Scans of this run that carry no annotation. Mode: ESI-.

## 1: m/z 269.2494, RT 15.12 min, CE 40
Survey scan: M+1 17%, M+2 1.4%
269.178:12 269.249:999

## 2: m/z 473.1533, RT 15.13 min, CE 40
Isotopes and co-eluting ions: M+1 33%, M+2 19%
77.043:68 115.021:77 228.931:268 270.921:112 383.161:87 425.091:77 455.143:108 473.152:999

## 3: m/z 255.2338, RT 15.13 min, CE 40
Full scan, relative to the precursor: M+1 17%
255.150:7 255.234:999 255.285:6 255.298:15

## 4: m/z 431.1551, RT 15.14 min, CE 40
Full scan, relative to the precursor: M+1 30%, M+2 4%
116.929:999 142.926:769 152.996:90 160.936:909 196.844:88 302.275:183 302.315:122 343.142:254 387.149:269 431.153:460

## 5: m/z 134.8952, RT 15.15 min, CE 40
86.997:8 93.035:7 99.926:64 120.978:7 134.895:999

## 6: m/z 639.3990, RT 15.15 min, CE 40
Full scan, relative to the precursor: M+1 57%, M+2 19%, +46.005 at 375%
224.971:44 363.148:326 379.142:89 395.176:999 639.400:279

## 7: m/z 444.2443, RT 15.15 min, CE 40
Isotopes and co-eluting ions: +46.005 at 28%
60.066:49 160.190:39 193.861:47 195.126:39 225.247:41 251.859:37 302.268:87 302.309:99 444.244:999

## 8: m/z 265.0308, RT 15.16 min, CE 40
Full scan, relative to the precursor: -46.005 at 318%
89.992:82 96.960:165 124.997:94 131.015:210 133.009:999 158.161:85 221.023:202 245.026:111 247.017:81 265.031:341

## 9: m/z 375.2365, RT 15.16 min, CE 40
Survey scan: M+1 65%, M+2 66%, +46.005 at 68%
116.031:65 123.954:66 129.021:127 130.018:234 131.014:999 302.304:201

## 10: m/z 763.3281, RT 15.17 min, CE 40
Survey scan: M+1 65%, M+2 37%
227.943:104 274.882:999 371.216:108 501.095:326 519.101:237

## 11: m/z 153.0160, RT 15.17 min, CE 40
78.959:223 133.010:999 153.016:221

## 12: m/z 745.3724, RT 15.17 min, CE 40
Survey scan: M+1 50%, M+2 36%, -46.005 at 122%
95.967:170 108.103:209 281.249:387 282.252:294 302.284:329 501.095:839 685.348:999

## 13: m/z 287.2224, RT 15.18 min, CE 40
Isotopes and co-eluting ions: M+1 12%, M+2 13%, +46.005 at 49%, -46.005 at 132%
104.995:662 129.167:583 284.134:643 287.225:999

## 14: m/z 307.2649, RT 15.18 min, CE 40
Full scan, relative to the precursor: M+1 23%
307.163:6 307.178:8 307.265:999 307.347:6

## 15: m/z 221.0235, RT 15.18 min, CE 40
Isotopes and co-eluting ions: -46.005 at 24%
87.007:27 89.002:110 101.138:33 221.024:999

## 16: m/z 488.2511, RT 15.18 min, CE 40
130.018:762 131.014:539 302.290:154 350.735:109 356.230:215 357.227:330 444.245:445 477.021:127 488.252:999

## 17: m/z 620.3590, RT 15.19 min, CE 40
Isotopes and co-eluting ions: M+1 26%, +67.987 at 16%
78.959:399 100.124:184 129.056:999 170.063:174 283.266:555 449.230:174 540.234:169 612.936:178 620.355:283

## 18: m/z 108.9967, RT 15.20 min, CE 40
60.975:53 76.970:999 90.986:60 91.921:43 94.981:242 108.996:284

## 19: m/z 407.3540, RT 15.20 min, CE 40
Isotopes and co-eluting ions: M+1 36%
99.926:256 115.921:127 116.929:294 297.785:68 302.312:129 407.354:999

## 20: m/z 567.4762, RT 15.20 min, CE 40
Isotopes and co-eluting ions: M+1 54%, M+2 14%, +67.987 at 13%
59.014:544 78.959:519 96.040:265 152.996:467 183.985:257 302.291:999 308.730:245 372.996:256 461.388:249 473.440:291

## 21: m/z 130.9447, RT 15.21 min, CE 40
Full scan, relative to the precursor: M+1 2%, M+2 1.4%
50.874:44 103.207:46 115.921:999 117.995:47

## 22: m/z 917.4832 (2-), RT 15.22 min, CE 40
127.692:81 138.056:89 152.997:88 290.089:249 439.562:83 917.482:999 1361.476:91 1544.831:93 1545.865:160 1701.000:86

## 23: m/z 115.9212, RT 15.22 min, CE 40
99.926:398 115.921:999

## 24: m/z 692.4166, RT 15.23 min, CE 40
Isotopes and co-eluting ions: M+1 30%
77.093:301 78.959:460 84.068:297 174.929:310 283.265:978 302.298:999

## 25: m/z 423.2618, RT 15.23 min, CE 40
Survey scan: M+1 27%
59.014:999 133.010:509 254.018:448 306.666:436

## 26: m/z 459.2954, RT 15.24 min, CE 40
124.084:302 214.915:705 302.300:999 359.172:466 373.186:900 438.211:310

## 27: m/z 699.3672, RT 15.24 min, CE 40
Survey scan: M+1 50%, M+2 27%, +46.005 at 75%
52.050:119 101.024:188 167.053:152 363.150:143 395.174:294 423.116:167 455.140:334 540.894:123 639.395:183 699.365:999

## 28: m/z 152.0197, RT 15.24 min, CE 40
78.012:49 78.959:50 129.909:45 132.013:999 133.010:367 152.019:176

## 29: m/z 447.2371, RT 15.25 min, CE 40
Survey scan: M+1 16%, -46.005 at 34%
101.136:107 149.129:108 232.889:94 302.307:269 447.237:999

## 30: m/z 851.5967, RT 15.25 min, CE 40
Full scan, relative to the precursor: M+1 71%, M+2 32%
125.906:192 363.150:308 459.807:199 607.375:999 851.587:732

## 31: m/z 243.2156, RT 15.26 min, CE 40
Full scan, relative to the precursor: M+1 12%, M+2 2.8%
89.043:14 140.931:11 141.929:55 142.925:119 143.925:11 208.087:8 227.185:103 232.774:9 243.215:999

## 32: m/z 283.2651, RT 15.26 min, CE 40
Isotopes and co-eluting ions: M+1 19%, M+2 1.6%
70.815:10 283.265:999

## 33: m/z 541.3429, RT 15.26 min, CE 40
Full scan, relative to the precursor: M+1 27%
96.960:589 129.912:69 224.114:76 246.011:71 269.316:68 302.305:133 458.848:71 541.342:999

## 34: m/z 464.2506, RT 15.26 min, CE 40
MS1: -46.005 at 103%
78.959:999 97.914:185 139.017:236 140.012:333 327.303:222 362.051:236 446.240:684

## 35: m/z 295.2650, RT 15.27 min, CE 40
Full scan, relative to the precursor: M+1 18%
73.815:10 295.265:999

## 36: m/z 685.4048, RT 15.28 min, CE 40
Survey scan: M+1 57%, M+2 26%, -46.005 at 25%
210.957:70 363.149:386 365.129:109 381.160:999 423.114:86 441.126:75 459.136:49 625.383:543

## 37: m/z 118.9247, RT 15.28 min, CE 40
59.964:8 99.926:14 101.924:19 118.925:999

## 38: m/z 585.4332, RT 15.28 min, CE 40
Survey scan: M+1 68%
78.959:182 96.961:481 202.010:172 205.161:194 215.820:160 302.292:845 368.945:163 424.233:172 511.348:190 585.431:999

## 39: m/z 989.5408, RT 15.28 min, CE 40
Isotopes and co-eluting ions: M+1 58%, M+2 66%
81.930:90 91.897:101 111.053:98 120.047:105 302.286:388 415.768:114 485.413:121 501.095:999 727.308:232 745.314:336

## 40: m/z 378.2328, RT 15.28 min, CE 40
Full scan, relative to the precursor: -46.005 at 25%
58.936:196 109.021:199 131.015:219 132.013:999 133.010:534 134.009:472 154.160:178 158.184:217 291.909:231 378.230:307

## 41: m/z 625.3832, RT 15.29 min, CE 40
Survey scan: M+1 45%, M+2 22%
210.956:60 363.150:309 365.129:88 381.160:999 625.383:194

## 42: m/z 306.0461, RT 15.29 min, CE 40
130.018:194 131.015:189 174.025:796 175.022:739 194.970:173 203.905:187 288.036:999 302.270:182 302.304:211 306.045:215

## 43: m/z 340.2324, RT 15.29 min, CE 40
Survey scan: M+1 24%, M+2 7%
106.072:129 172.949:111 255.216:999 258.982:136 291.244:114 302.273:410 302.314:250

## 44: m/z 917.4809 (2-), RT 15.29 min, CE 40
154.491:83 172.958:82 216.151:84 290.090:285 302.273:123 615.334:84 843.562:79 887.368:86 917.483:999 1544.886:222

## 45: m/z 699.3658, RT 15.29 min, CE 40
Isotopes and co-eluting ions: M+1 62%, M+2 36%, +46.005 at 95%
78.959:112 105.952:115 289.913:116 302.286:177 376.234:125 395.176:213 455.143:282 608.125:106 639.399:184 699.362:999

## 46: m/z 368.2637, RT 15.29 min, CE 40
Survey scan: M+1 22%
60.899:477 93.941:579 123.082:495 211.199:460 302.277:999 302.315:946 352.820:562 355.408:513

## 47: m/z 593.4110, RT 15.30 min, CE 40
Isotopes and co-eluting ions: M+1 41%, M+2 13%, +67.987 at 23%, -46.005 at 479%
117.015:538 302.270:802 302.309:999 576.693:485 581.349:462

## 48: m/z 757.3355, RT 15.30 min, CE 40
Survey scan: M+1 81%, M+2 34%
82.997:221 115.921:999 130.945:539 243.944:212 309.285:256 721.712:265 743.404:281 747.892:297

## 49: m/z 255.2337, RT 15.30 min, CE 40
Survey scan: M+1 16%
63.808:10 255.234:999

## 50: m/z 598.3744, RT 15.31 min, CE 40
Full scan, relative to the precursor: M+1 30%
81.052:624 131.981:659 190.871:668 268.200:736 302.281:999

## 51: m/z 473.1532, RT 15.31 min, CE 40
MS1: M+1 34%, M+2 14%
122.946:72 129.915:60 228.931:208 236.963:74 302.027:56 423.115:179 441.126:72 455.147:85 459.136:77 473.152:999

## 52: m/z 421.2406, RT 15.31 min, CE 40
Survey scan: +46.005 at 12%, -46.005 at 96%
85.937:839 101.139:922 114.008:881 177.016:999 202.970:871 207.092:962 221.965:962

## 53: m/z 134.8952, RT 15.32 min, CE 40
88.918:7 93.035:9 99.926:56 120.977:17 134.895:999

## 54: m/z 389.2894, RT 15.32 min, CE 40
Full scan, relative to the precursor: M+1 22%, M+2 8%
57.035:179 80.096:193 84.884:193 105.018:744 145.030:999 208.934:221 283.264:575 302.294:543 350.221:217 380.998:228

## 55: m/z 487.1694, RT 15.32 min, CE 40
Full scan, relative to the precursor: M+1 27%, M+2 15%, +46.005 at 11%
129.021:105 130.018:242 242.945:118 243.221:119 289.033:124 293.095:107 302.298:192 382.760:107 455.141:126 487.167:999

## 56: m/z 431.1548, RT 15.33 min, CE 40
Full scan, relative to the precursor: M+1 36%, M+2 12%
59.014:136 91.060:146 116.929:999 142.926:702 160.936:759 283.264:351 302.303:528 343.143:249 387.148:204 431.154:476

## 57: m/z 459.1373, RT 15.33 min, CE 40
59.014:306 78.959:410 152.997:423 214.914:293 283.264:613 302.278:358 302.313:161 373.187:294 441.123:169 459.137:999

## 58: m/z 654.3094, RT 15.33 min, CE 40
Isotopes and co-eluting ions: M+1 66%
64.043:97 115.921:999 129.901:123 130.945:698 474.931:127

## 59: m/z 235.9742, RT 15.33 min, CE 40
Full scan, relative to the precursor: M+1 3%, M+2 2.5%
59.014:999 191.985:80 235.973:44

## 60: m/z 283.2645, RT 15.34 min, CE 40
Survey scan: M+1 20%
70.815:11 283.265:999

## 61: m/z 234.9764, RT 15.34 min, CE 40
59.014:999 148.939:43 207.952:56 234.977:46

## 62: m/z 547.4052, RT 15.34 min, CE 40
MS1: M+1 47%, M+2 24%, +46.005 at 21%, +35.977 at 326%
134.995:56 136.974:29 149.010:33 287.151:90 302.303:29 303.182:694 321.193:40 531.371:32 547.405:999

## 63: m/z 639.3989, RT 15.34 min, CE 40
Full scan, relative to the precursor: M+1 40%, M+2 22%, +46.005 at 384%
302.310:84 363.150:339 379.145:60 395.176:999 395.234:50 623.359:47 639.398:307

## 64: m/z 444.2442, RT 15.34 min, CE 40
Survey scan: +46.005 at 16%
214.497:94 302.295:122 444.245:999

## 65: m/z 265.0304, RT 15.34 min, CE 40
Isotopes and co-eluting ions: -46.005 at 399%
96.960:197 131.014:180 133.010:999 221.024:185 247.019:100 265.030:248

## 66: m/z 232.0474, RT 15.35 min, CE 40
59.014:298 116.026:94 135.984:92 142.925:179 143.926:100 232.048:999

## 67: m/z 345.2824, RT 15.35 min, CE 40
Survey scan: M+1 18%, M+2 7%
69.035:831 74.014:999 142.926:913 163.090:875 168.010:849 279.278:873

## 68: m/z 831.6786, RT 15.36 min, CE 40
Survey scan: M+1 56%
283.265:999

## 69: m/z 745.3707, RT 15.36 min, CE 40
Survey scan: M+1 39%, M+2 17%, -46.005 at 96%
242.827:209 281.250:812 282.254:315 283.264:248 302.278:289 302.309:209 368.064:219 501.090:707 661.893:242 685.348:999

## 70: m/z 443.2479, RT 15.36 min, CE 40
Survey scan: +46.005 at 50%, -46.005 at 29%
128.518:66 137.517:71 143.470:66 178.490:71 223.406:72 359.154:999 427.217:419 443.246:328

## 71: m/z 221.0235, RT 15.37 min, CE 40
87.006:26 89.002:117 89.902:27 102.948:28 153.144:28 221.024:999

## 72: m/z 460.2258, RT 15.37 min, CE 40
59.014:516 190.975:88 283.264:485 284.269:135 302.283:323 362.001:93 460.226:999

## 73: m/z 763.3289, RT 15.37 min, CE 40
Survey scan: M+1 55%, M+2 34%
56.894:100 87.932:93 274.882:999 302.297:102 334.842:112 501.091:437 519.099:254 571.123:113

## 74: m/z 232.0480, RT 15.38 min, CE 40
59.014:567 142.925:198 143.926:169 232.047:999

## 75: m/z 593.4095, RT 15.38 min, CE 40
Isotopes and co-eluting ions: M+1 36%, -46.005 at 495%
129.892:999 200.972:676 317.857:756 351.080:633 499.190:697

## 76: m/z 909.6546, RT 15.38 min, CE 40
80.970:68 170.023:62 184.789:66 210.956:98 283.265:173 284.265:63 302.294:242 363.150:304 381.160:999 625.380:877

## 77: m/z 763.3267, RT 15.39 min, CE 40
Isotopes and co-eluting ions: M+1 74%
274.881:999 302.301:190 360.143:124 501.095:400 519.105:190

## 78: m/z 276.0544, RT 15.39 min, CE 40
130.018:921 131.014:999 198.133:440 243.006:391 276.055:481

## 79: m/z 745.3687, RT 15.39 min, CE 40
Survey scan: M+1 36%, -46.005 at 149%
86.976:195 281.251:381 302.285:448 402.932:209 423.121:246 501.094:524 588.859:231 685.349:999 721.799:224

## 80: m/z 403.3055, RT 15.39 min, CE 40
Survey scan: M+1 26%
60.908:265 79.043:267 99.926:254 159.046:283 283.266:999 292.287:313 302.272:380 302.307:472

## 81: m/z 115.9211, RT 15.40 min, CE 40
99.926:395 115.921:999

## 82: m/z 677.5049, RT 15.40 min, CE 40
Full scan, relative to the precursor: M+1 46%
72.983:54 283.265:999 302.305:75 448.878:66

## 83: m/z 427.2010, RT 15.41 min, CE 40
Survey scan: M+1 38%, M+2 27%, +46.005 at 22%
80.963:57 96.872:54 168.964:550 182.979:999 221.001:52 302.280:214 363.150:90 379.145:66 395.175:259 427.205:428

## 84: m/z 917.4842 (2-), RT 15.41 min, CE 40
153.988:70 290.089:195 428.736:69 702.561:73 917.482:999 944.468:77 1198.456:72 1396.203:73 1544.873:160 1545.845:154

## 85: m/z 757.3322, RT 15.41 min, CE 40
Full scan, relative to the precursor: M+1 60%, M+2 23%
85.866:102 101.132:132 107.064:113 115.921:999 124.066:107 130.945:331 310.318:121 326.814:118 448.275:127

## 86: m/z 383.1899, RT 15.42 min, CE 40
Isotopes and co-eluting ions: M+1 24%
59.014:141 77.022:106 99.926:606 115.921:331 116.929:999 283.264:82 302.273:70 302.310:77 365.146:47 383.192:979

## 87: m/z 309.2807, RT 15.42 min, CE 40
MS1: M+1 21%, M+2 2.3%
77.319:11 309.280:999

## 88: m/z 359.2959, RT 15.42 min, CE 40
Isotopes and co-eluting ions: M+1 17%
158.918:27 261.982:33 302.313:83 348.348:33 359.297:999

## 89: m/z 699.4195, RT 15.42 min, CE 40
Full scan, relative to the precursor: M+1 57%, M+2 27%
61.065:307 83.989:285 281.249:329 302.300:999 338.290:282 395.175:555 455.142:299 639.395:507

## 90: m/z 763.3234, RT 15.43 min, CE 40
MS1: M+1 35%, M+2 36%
91.024:105 150.872:100 274.881:999 302.277:429 361.719:106 476.088:125 481.021:108 501.097:500 519.103:176

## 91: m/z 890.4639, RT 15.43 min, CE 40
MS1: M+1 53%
75.034:292 78.959:999 115.921:536 283.265:593 343.779:399

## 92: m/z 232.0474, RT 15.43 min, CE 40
59.014:524 142.925:321 143.925:172 232.048:999

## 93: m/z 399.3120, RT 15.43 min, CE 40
115.921:150 149.131:117 154.948:999 172.960:139 215.766:114

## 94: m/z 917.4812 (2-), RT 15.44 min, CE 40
180.444:55 206.549:58 290.088:210 302.296:114 318.042:58 451.371:56 917.478:999 1544.864:156 1545.872:118

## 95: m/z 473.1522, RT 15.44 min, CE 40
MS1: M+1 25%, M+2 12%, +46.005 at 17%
154.186:68 225.965:69 228.930:231 229.022:64 270.923:103 302.311:94 423.117:103 441.127:75 473.153:999

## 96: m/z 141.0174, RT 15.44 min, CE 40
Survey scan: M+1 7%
50.425:198 53.888:188 58.600:203 58.688:214 59.014:999 64.889:190 70.624:226 90.215:198

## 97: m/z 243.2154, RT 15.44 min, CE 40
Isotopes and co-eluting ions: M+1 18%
59.000:63 141.929:237 142.925:655 147.057:62 227.185:109 243.216:999

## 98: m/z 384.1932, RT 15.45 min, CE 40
99.926:420 116.929:636 117.929:521 149.131:233 212.835:222 230.797:214 302.278:270 302.316:212 354.100:217 384.194:999

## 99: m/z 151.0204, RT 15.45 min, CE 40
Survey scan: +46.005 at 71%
113.138:88 118.900:196 131.015:999 132.013:373 136.017:156 151.021:84

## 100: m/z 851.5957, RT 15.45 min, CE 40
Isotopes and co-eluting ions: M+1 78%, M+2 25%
61.430:164 158.310:163 387.461:199 607.372:999 851.585:575

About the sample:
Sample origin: Mus musculus
Instrument: Thermo Q Exactive HF hybrid Orbitrap
Material: anterior cingulate cortex
Genotype: wild type
Strain: C57 (wild-type control for Shank3b)
This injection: treatment: WT; chromatography: Reversed phase; Thermo Hypersil GOLD aQ (100 x 2.1mm,1.9um)
Project: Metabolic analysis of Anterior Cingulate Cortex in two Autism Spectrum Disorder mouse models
